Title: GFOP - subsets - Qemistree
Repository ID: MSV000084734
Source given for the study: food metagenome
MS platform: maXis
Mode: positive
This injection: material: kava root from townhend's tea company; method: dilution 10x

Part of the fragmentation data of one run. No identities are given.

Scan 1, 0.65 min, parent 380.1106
+++ (50-100%) | 181.0718; 203.0536
++ (15-50%) | 273.0499; 255.0393; 237.0280; 138.0650
+ (0-15%) | 219.0186; 182.0751; 221.0629; 274.0540

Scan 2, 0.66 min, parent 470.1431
+++ (50-100%) | 181.0713
++ (15-50%) | 417.0939; 273.0506; 255.0407
+ (0-15%) | 237.0302; 399.0828; 182.0745; 138.0657; 418.0968; 219.0186; 403.1049

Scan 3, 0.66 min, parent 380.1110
+++ (50-100%) | 181.0717
++ (15-50%) | 203.0539; 273.0500; 255.0400; 237.0285; 138.0656
+ (0-15%) | 219.0188; 221.0636; 182.0746; 274.0518

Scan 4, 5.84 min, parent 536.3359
+++ (50-100%) | 184.0723
++ (15-50%) | 518.3185; 104.1056
+ (0-15%) | 519.3253; 500.3081; 185.0767

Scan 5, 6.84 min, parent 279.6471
+++ (50-100%) | 184.0723
++ (15-50%) | 104.1079; 198.9687; 162.9462; 131.0017; 216.9802; 86.0969; 154.9409; 112.9914; 180.9573; 136.9301; 190.9604; 124.9983
+ (0-15%) | 210.9621; 172.9535; 228.9730

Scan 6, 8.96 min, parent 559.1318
+++ (50-100%) | 559.1317
+ (0-15%) | 357.0641; 225.0587; 299.0635; 301.0680; 355.0792; 226.0568; 300.0651

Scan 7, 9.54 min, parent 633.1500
+++ (50-100%) | 633.1509
+ (0-15%) | 357.0652; 355.0744; 301.0615; 356.0776; 223.0615; 299.0626; 300.0631; 287.0059; 225.0624; 359.0276; 224.0659; 373.1003; 149.0446; 361.0327; 286.0120; 167.0533

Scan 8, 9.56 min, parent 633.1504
+++ (50-100%) | 633.1500
++ (15-50%) | 357.0663
+ (0-15%) | 355.0697; 268.9821

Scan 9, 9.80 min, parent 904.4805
+++ (50-100%) | 305.9795
++ (15-50%) | 904.4775; 306.9810
+ (0-15%) | 303.9867; 307.9803; 902.4708; 738.5117

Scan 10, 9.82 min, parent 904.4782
+++ (50-100%) | 305.9802
++ (15-50%) | 904.4761
+ (0-15%) | 306.9831; 303.9868; 307.9787; 599.5001; 738.4962

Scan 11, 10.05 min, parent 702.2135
+++ (50-100%) | 355.0695; 299.0609; 223.0626
++ (15-50%) | 356.0711; 359.0288; 285.0110; 371.1035; 357.0674; 360.0333; 429.0835; 281.0532; 297.0846; 300.0622; 341.0163; 225.0430
+ (0-15%) | 224.0605; 372.1055; 361.0280; 149.0447; 286.0086; 430.0864; 445.1187; 301.0573; 298.0855; 600.5098; 601.5132; 358.0703; 266.9921

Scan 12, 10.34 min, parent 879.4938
+++ (50-100%) | 879.4988; 286.9902
++ (15-50%) | 305.9786
+ (0-15%) | 305.0041; 575.5044; 283.0188; 461.2078

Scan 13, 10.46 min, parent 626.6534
+++ (50-100%) | 623.0327; 624.0326
+ (0-15%) | 559.0162; 541.0117; 190.9026; 625.0373; 478.9847; 542.0106; 394.9775; 477.9913; 622.0224; 415.9861; 476.9943

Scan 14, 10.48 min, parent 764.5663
+++ (50-100%) | 764.5648
++ (15-50%) | 184.0737
+ (0-15%) | 185.0774; 761.5852; 762.5917

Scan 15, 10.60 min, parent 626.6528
+++ (50-100%) | 623.0322; 624.0329
++ (15-50%) | 541.0072
+ (0-15%) | 190.8986; 542.0137; 477.9879; 625.0358; 478.9890; 622.0273; 559.0179; 415.9723; 394.9727

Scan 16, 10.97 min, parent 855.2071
+++ (50-100%) | 855.2094; 283.0188
++ (15-50%) | 356.0705
+ (0-15%) | 355.0692; 575.5014; 299.0625; 357.0651; 300.0648; 190.8978; 359.0306; 358.0663; 373.0974; 597.4938; 167.0532; 301.0606; 576.5097; 284.0276; 343.0127; 223.0587

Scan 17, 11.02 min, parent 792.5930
+++ (50-100%) | 792.5958
+ (0-15%) | 190.9024

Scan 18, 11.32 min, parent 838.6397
+++ (50-100%) | 838.6393
+ (0-15%) | 645.5339

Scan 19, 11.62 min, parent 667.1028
+++ (50-100%) | 667.1024
+ (0-15%) | 651.7664; 226.9460

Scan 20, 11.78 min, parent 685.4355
+++ (50-100%) | 685.4363

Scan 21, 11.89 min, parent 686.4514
+++ (50-100%) | 686.4459
+ (0-15%) | 216.9238; 615.6013; 671.1082; 158.9644; 90.9754; 670.7841

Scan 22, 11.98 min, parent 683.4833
+++ (50-100%) | 615.4973
++ (15-50%) | 616.4987; 559.5129
+ (0-15%) | 617.5055; 560.5415

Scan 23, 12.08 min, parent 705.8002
+++ (50-100%) | 705.8002
+ (0-15%) | 690.7988; 226.9505; 90.9752

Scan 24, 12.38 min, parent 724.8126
+++ (50-100%) | 724.8073
+ (0-15%) | 158.9626; 685.4277; 148.9980

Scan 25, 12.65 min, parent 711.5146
+++ (50-100%) | 643.5275
++ (15-50%) | 644.5315
+ (0-15%) | 645.5342; 327.2249; 647.5591

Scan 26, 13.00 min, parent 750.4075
+++ (50-100%) | 709.3818; 711.3812
++ (15-50%) | 710.3840; 712.3837

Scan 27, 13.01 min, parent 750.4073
+++ (50-100%) | 709.3810; 711.3799
++ (15-50%) | 710.3847
+ (0-15%) | 712.3843

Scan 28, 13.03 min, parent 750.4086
+++ (50-100%) | 709.3796; 711.3800
++ (15-50%) | 710.3846; 712.3841

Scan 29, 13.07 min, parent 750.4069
+++ (50-100%) | 709.3798; 711.3798
++ (15-50%) | 710.3834; 712.3818

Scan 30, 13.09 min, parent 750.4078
+++ (50-100%) | 709.3801
++ (15-50%) | 711.3809; 710.3834; 712.3828
